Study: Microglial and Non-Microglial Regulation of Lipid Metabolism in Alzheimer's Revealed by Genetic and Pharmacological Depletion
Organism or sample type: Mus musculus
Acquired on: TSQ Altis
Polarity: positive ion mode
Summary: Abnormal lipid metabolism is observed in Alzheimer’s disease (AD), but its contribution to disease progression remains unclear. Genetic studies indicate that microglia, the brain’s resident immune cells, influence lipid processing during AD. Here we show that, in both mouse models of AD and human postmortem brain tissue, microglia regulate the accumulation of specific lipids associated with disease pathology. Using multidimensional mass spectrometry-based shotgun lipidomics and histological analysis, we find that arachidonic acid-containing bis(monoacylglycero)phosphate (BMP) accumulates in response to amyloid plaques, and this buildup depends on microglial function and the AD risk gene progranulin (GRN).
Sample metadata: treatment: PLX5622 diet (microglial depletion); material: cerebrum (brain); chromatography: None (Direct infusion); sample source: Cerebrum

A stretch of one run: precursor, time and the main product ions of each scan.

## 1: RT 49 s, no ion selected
{626.4721, 999}; {480.3022, 415}; {627.4178, 320}; {680.4130, 221}; {708.5291, 156}
{651.4616, 147}; {654.4014, 97}; {682.5461, 94}; {681.4835, 93}; {628.3976, 88}
{730.4736, 77}; {513.2604, 74}; {736.5610, 54}; {637.4783, 53}; {731.4680, 47}
{481.1667, 46}; {709.5283, 41}; {652.3679, 36}; {816.4232, 34}; {633.3593, 29}
{702.4813, 28}; {754.5485, 28}

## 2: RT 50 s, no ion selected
{626.4073, 999}; {480.3303, 337}; {627.4788, 264}; {680.4269, 200}; {708.5251, 157}
{681.5024, 116}; {730.5483, 86}; {709.4413, 80}; {682.5992, 78}; {481.3720, 72}
{513.2496, 65}; {628.4893, 62}; {651.4385, 54}; {654.4885, 49}; {706.3291, 48}
{736.5734, 40}; {678.4694, 40}; {816.4041, 35}; {710.4711, 30}; {732.4521, 27}
{637.5163, 26}; {738.4530, 26}

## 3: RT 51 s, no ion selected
{626.4053, 999}; {627.3513, 414}; {480.2778, 362}; {680.4824, 238}; {708.4924, 169}
{651.5206, 155}; {681.4528, 138}; {709.4436, 119}; {654.5647, 89}; {682.5222, 87}
{628.3951, 74}; {731.0966, 71}; {730.3577, 70}; {706.5334, 61}; {633.4565, 59}
{637.4526, 58}; {513.3011, 56}; {649.4449, 51}; {736.5043, 39}; {679.4923, 38}
{710.5732, 38}; {481.2875, 37}

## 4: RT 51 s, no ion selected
{626.4224, 999}; {627.3754, 311}; {480.2798, 306}; {680.4793, 211}; {708.4991, 183}
{730.4260, 139}; {709.4828, 119}; {628.4463, 107}; {681.4921, 96}; {736.6058, 83}
{651.5196, 78}; {731.4012, 73}; {816.5723, 72}; {654.4627, 69}; {633.5789, 66}
{513.2488, 64}; {682.6091, 58}; {706.6318, 51}; {481.3057, 35}; {637.3148, 34}
{710.5435, 34}; {734.5781, 33}

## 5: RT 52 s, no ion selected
{626.4013, 999}; {627.4279, 405}; {480.3415, 340}; {680.4565, 204}; {708.4996, 127}
{651.4785, 96}; {736.5547, 94}; {682.5075, 84}; {730.5523, 83}; {709.4634, 81}
{628.4731, 81}; {654.4338, 71}; {513.1688, 61}; {681.3954, 60}; {481.3057, 51}
{655.5385, 47}; {731.5021, 45}; {683.5294, 44}; {633.6091, 42}; {727.2891, 36}
{637.3292, 35}; {707.4492, 31}

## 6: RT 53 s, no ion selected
{626.3914, 999}; {627.4800, 293}; {480.3032, 289}; {680.3906, 184}; {708.4939, 178}
{651.4114, 95}; {681.5351, 92}; {709.4819, 80}; {710.5458, 69}; {628.3113, 59}
{682.5276, 57}; {706.3661, 54}; {730.4916, 52}; {654.3936, 42}; {736.5920, 41}
{655.5466, 41}; {652.5640, 40}; {481.3887, 39}; {649.5234, 39}; {731.4584, 36}
{707.5502, 35}; {738.5759, 34}

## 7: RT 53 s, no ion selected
{626.3937, 999}; {480.3550, 327}; {627.3665, 279}; {708.4542, 201}; {680.4964, 147}
{730.5095, 117}; {651.5458, 107}; {709.5329, 89}; {654.5092, 89}; {682.5073, 75}
{628.3262, 74}; {681.5270, 69}; {731.4322, 59}; {513.2897, 55}; {736.5612, 54}
{706.3610, 51}; {652.5129, 48}; {481.1834, 44}; {529.3928, 39}; {734.6348, 38}
{737.5947, 37}; {637.4153, 37}

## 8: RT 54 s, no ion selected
{626.4736, 999}; {480.3325, 256}; {627.3527, 227}; {680.5086, 194}; {708.4839, 163}
{730.5068, 93}; {681.4526, 85}; {651.5685, 77}; {682.4445, 71}; {709.4077, 68}
{513.2224, 67}; {628.3625, 65}; {731.4871, 62}; {710.6135, 57}; {736.5728, 54}
{637.5247, 52}; {655.3783, 49}; {652.5618, 47}; {654.5164, 42}; {706.4288, 40}
{633.4818, 40}; {726.4042, 33}

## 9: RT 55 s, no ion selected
{626.3676, 999}; {480.3344, 399}; {627.3996, 381}; {680.4785, 288}; {651.4714, 175}
{708.5508, 113}; {682.5159, 112}; {652.4716, 104}; {709.4600, 91}; {681.5530, 89}
{730.5107, 89}; {736.5422, 84}; {513.3329, 73}; {654.3538, 65}; {628.4678, 63}
{637.4842, 60}; {702.4974, 53}; {817.5539, 51}; {731.5751, 50}; {706.5001, 49}
{481.4062, 47}; {737.6073, 47}

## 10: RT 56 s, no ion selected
{626.4080, 999}; {627.3728, 330}; {480.3319, 247}; {680.4086, 184}; {708.4749, 123}
{651.4758, 110}; {654.4821, 83}; {730.5274, 68}; {709.5393, 60}; {513.2648, 60}
{706.4295, 54}; {736.4731, 52}; {652.4463, 52}; {681.5446, 51}; {655.4025, 47}
{682.4772, 46}; {637.4490, 42}; {731.4385, 38}; {628.4164, 35}; {529.2917, 32}
{649.4550, 31}; {728.2101, 29}

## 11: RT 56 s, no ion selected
{626.3688, 999}; {480.4195, 315}; {627.5170, 308}; {708.4924, 253}; {680.4735, 230}
{651.4593, 137}; {709.4937, 118}; {628.4257, 95}; {681.5988, 78}; {637.4549, 77}
{730.4812, 76}; {731.5756, 74}; {481.2794, 65}; {652.4361, 60}; {736.5895, 58}
{682.4792, 56}; {737.5431, 53}; {513.2354, 50}; {710.6409, 49}; {816.5543, 46}
{706.5236, 43}; {634.4073, 41}

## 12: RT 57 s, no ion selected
{626.4628, 999}; {627.4269, 421}; {480.3116, 368}; {680.4653, 326}; {708.4800, 263}
{736.4651, 165}; {651.4841, 136}; {513.1516, 127}; {681.4619, 120}; {682.4758, 106}
{730.4859, 93}; {654.4772, 85}; {628.4222, 79}; {652.4867, 75}; {709.4323, 67}
{731.4273, 63}; {637.3798, 60}; {737.5012, 59}; {666.5479, 57}; {481.2844, 54}
{706.3705, 53}; {710.4948, 49}
